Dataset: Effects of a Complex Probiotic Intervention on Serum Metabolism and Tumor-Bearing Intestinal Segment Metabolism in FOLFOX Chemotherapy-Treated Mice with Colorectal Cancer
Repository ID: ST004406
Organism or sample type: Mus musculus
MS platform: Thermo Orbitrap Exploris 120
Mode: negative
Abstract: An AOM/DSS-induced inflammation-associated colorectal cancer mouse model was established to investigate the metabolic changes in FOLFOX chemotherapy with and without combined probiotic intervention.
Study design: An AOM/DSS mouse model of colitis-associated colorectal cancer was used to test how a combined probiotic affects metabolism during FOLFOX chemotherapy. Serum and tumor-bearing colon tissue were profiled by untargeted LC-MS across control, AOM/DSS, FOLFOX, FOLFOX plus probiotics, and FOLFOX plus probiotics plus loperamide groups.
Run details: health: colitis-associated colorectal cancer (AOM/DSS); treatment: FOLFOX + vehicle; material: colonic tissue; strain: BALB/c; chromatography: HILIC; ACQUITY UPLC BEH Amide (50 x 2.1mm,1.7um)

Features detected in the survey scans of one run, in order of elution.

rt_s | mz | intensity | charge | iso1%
68 | 925.678 | 1.7e5 | - | -
68 | 943.345 | 1.7e5 | - | -
68 | 983.339 | 1.7e5 | - | -
68 | 871.342 | 1.7e5 | - | -
68 | 330.479 | 1.4e5 | - | -
69 | 142.972 | 7.7e5 | - | -
69 | 836.006 | 6.5e5 | 1 | 83
69 | 1050.015 | 5.7e5 | - | -
69 | 694.665 | 5.5e5 | - | -
69 | 944.009 | 5.4e5 | 1 | 87
69 | 1054.010 | 4.3e5 | 1 | 49
69 | 874.004 | 3.1e5 | - | -
69 | 981.341 | 3.0e5 | - | -
69 | 498.989 | 2.1e5 | - | -
69 | 782.338 | 2.1e5 | - | -
69 | 802.669 | 2.0e5 | - | -
69 | 517.988 | 1.9e5 | - | -
69 | 1052.345 | 1.9e5 | 3 | 227
69 | 945.343 | 1.8e5 | - | -
70 | 70.946 | 6.4e5 | - | -
70 | 1052.012 | 6.0e5 | - | -
70 | 697.327 | 2.9e5 | - | -
70 | 801.337 | 2.0e5 | - | -
70 | 659.329 | 1.9e5 | - | -
70 | 695.330 | 5.7e5 | - | -
70 | 696.662 | 4.0e5 | - | -
70 | 942.012 | 3.4e5 | 2 | 76
70 | 1049.352 | 2.5e5 | - | -
70 | 692.668 | 2.4e5 | - | -
70 | 1032.351 | 2.0e5 | - | -
71 | 783.003 | 2.9e5 | - | -
71 | 1014.683 | 2.3e5 | - | -
71 | 927.672 | 2.2e5 | - | -
71 | 948.004 | 2.0e5 | - | -
71 | 155.865 | 1.5e5 | - | -
71 | 1018.677 | 1.5e5 | - | -
72 | 369.059 | 7.3e5 | - | -
72 | 257.077 | 2.4e5 | - | -
72 | 800.005 | 1.9e5 | - | -
72 | 1091.268 | 1.7e5 | - | -
72 | 215.032 | 1.7e5 | - | -
72 | 270.074 | 1.7e5 | - | -
72 | 279.000 | 1.6e5 | - | -
72 | 410.086 | 1.4e6 | 1 | 18
72 | 421.215 | 6.8e5 | 1 | 27
72 | 420.222 | 4.7e5 | - | -
72 | 100.012 | 4.4e5 | - | -
72 | 154.036 | 4.4e5 | - | -
72 | 228.977 | 4.3e5 | - | -
72 | 228.980 | 3.3e5 | - | -
72 | 1015.346 | 2.7e5 | - | -
72 | 286.924 | 2.4e5 | - | -
72 | 192.022 | 2.2e5 | - | -
72 | 126.987 | 2.2e5 | - | -
72 | 112.012 | 1.9e5 | - | -
72 | 356.074 | 1.7e5 | - | -
72 | 210.969 | 1.6e5 | - | -
72 | 925.012 | 1.5e5 | - | -
72 | 1035.677 | 1.5e5 | - | -
73 | 223.996 | 1.7e6 | 1 | 7
73 | 92.025 | 1.1e6 | - | -
73 | 172.004 | 8.0e5 | - | -
73 | 240.019 | 6.5e5 | - | -
73 | 303.137 | 5.9e5 | - | -
73 | 279.011 | 5.4e5 | - | -
73 | 208.001 | 5.2e5 | - | -
73 | 340.079 | 4.7e5 | - | -
73 | 261.018 | 3.4e5 | - | -
73 | 980.010 | 3.3e5 | 1 | 39
73 | 205.028 | 3.0e5 | - | -
73 | 329.232 | 2.7e5 | - | -
73 | 277.013 | 2.7e5 | - | -
73 | 354.235 | 2.7e5 | - | -
73 | 166.007 | 2.7e5 | - | -
73 | 245.077 | 2.5e5 | - | -
73 | 192.989 | 2.3e5 | - | -
73 | 1054.678 | 2.2e5 | - | -
73 | 304.895 | 2.2e5 | - | -
73 | 927.010 | 2.1e5 | - | -
73 | 228.973 | 2.1e5 | - | -
73 | 1106.017 | 2.0e5 | - | -
73 | 266.921 | 2.0e5 | - | -
73 | 130.014 | 1.7e5 | - | -
73 | 947.507 | 1.6e5 | - | -
73 | 261.053 | 1.5e5 | - | -
73 | 943.260 | 1.5e5 | 2 | 120
73 | 148.028 | 1.4e5 | - | -
74 | 202.108 | 8.2e5 | - | -
74 | 978.014 | 3.4e5 | - | -
74 | 836.506 | 2.9e5 | - | -
74 | 229.008 | 2.8e5 | - | -
74 | 130.889 | 2.5e5 | - | -
74 | 302.898 | 2.1e5 | - | -
74 | 499.654 | 1.9e5 | - | -
74 | 339.113 | 1.7e5 | - | -
74 | 197.021 | 1.6e5 | - | -
74 | 930.761 | 1.5e5 | - | -
74 | 250.948 | 1.5e5 | - | -
74 | 113.991 | 1.5e5 | - | -
74 | 259.022 | 1.1e6 | - | -
74 | 837.504 | 3.6e5 | - | -
74 | 174.002 | 3.3e5 | - | -
74 | 128.892 | 3.2e5 | - | -
74 | 198.017 | 2.8e5 | - | -
74 | 183.015 | 2.4e5 | - | -
74 | 209.998 | 2.3e5 | - | -
74 | 243.027 | 2.3e5 | - | -
74 | 1035.011 | 2.1e5 | - | -
74 | 197.031 | 2.0e5 | - | -
74 | 296.053 | 1.9e5 | - | -
74 | 839.669 | 1.8e5 | - | -
74 | 211.000 | 1.8e5 | - | -
74 | 1051.516 | 1.7e5 | - | -
74 | 1065.765 | 1.5e5 | - | -
74 | 294.178 | 1.5e5 | - | -
74 | 697.994 | 1.5e5 | - | -
74 | 1020.014 | 1.5e5 | - | -
74 | 266.042 | 1.4e5 | - | -
74 | 156.066 | 1.4e5 | - | -
75 | 227.007 | 1.2e6 | - | -
75 | 369.226 | 1.2e6 | - | -
75 | 353.232 | 1.1e6 | - | -
75 | 390.212 | 4.2e5 | - | -
75 | 980.676 | 3.9e5 | - | -
75 | 199.000 | 3.1e5 | - | -
75 | 1105.015 | 2.9e5 | - | -
75 | 211.108 | 2.8e5 | - | -
75 | 1033.681 | 2.5e5 | - | -
75 | 387.192 | 2.3e5 | - | -
75 | 276.029 | 2.2e5 | - | -
75 | 839.501 | 2.2e5 | - | -
75 | 1033.015 | 2.2e5 | - | -
75 | 226.972 | 2.0e5 | - | -
75 | 365.208 | 2.0e5 | - | -
75 | 1079.515 | 2.0e5 | - | -
75 | 303.011 | 1.8e5 | - | -
75 | 208.964 | 1.7e5 | - | -
75 | 351.216 | 1.7e5 | - | -
75 | 983.341 | 1.6e5 | - | -
75 | 1050.518 | 1.5e5 | - | -
75 | 946.007 | 5.4e5 | - | -
75 | 137.035 | 3.4e5 | - | -
75 | 166.025 | 2.9e5 | - | -
75 | 329.151 | 2.5e5 | - | -
75 | 1078.015 | 2.5e5 | - | -
75 | 1012.261 | 2.0e5 | - | -
75 | 1171.774 | 1.8e5 | - | -
75 | 1034.346 | 1.8e5 | - | -
75 | 342.076 | 1.7e5 | - | -
75 | 840.999 | 1.6e5 | - | -
75 | 835.008 | 1.5e5 | 2 | 108
75 | 1173.269 | 1.4e5 | - | -
76 | 1050.681 | 4.3e5 | - | -
76 | 1051.348 | 4.2e5 | 1 | 34
76 | 267.072 | 4.1e5 | - | -
76 | 282.085 | 3.9e5 | - | -
76 | 1018.009 | 3.9e5 | - | -
76 | 944.509 | 3.8e5 | - | -
76 | 1016.012 | 3.2e5 | - | -
76 | 946.505 | 3.0e5 | - | -
76 | 979.345 | 2.9e5 | - | -
76 | 945.259 | 2.3e5 | 2 | 79
76 | 329.084 | 2.2e5 | - | -
76 | 1013.350 | 2.1e5 | - | -
77 | 157.027 | 2.2e5 | - | -
77 | 1103.521 | 1.6e5 | 2 | 126
77 | 801.336 | 1.5e5 | - | -
77 | 943.510 | 3.7e5 | - | -
77 | 1078.516 | 2.1e5 | 2 | 89
77 | 498.988 | 1.9e5 | - | -
77 | 1048.017 | 1.9e5 | 1 | 75
78 | 945.507 | 4.0e5 | - | -
78 | 838.502 | 3.8e5 | - | -
78 | 1077.020 | 2.0e5 | 2 | 113
78 | 944.760 | 1.9e5 | - | -
78 | 315.209 | 1.4e5 | - | -
79 | 339.209 | 2.4e5 | - | -
79 | 261.007 | 2.3e5 | - | -
79 | 413.162 | 2.0e5 | - | -
79 | 1011.263 | 2.0e5 | 2 | 99
79 | 1105.517 | 1.9e5 | - | -
79 | 692.668 | 1.4e5 | - | -
79 | 943.011 | 3.1e5 | - | -
81 | 223.976 | 4.0e5 | - | -
81 | 947.004 | 3.1e5 | - | -
81 | 167.016 | 2.9e5 | - | -
81 | 317.224 | 1.7e5 | - | -
81 | 363.208 | 1.6e5 | - | -
81 | 105.019 | 1.6e5 | - | -
81 | 236.092 | 1.8e6 | - | -
81 | 254.070 | 6.9e5 | - | -
81 | 469.225 | 6.9e5 | - | -
81 | 129.996 | 6.5e5 | - | -
81 | 321.094 | 6.1e5 | - | -
81 | 131.071 | 5.6e5 | - | -
81 | 153.997 | 3.2e5 | - | -
81 | 134.001 | 2.4e5 | - | -
82 | 255.047 | 1.7e6 | - | -
82 | 295.049 | 1.3e6 | 1 | 16
82 | 405.203 | 1.1e6 | 1 | 24
